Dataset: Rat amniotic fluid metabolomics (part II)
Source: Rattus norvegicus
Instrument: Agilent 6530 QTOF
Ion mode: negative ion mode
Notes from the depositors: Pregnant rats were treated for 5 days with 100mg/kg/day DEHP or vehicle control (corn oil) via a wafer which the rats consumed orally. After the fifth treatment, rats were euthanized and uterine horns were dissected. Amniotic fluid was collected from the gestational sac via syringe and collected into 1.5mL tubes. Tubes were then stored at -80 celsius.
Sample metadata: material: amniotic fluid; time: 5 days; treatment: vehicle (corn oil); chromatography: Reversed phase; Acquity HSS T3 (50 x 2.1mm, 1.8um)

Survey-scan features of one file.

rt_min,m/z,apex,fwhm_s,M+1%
8.50,775.229,1.0e4,6,46
8.51,816.141,6.4e3,4,42
8.52,345.135,1.4e6,6,21
8.52,691.278,1.3e6,4,45
8.52,713.260,1.9e5,5,41
8.52,381.111,1.1e5,6,22
8.52,239.144,5.5e3,7,22
8.55,413.122,5.6e4,9,22
8.56,403.093,1.3e4,9,-
8.57,481.110,8.9e3,5,27
8.57,543.080,5.0e3,5,30
8.72,236.093,8.7e3,6,13
8.93,347.150,1.7e5,4,20
8.93,415.138,2.1e4,5,22
8.93,383.127,1.7e4,5,23
8.93,695.307,8.5e3,3,38
8.93,405.109,6.6e3,5,26
8.93,483.124,5.5e3,5,24
9.26,297.098,2.9e4,6,18
9.98,487.305,6.5e3,6,33
10.77,187.097,1.5e4,5,13
10.84,966.001,2.7e4,3,18
10.84,119.036,2.3e4,3,4
10.85,955.971,8.9e3,3,20
11.34,966.001,3.4e4,3,20
11.34,119.036,3.3e4,2,8
11.34,955.972,1.3e4,2,20
11.45,955.972,8.9e3,4,-
11.48,119.036,3.9e4,4,7
13.65,119.036,3.0e4,2,7
13.65,966.001,2.4e4,4,21
13.91,119.036,2.7e4,2,7
14.20,228.160,5.9e3,5,14
14.53,411.158,6.5e3,5,27
14.54,421.186,6.3e3,5,32
14.54,251.092,5.4e3,6,21
14.55,293.139,8.7e3,5,27
14.91,253.144,1.0e4,11,17
15.05,119.036,2.3e4,2,6
15.10,221.118,7.6e3,6,17
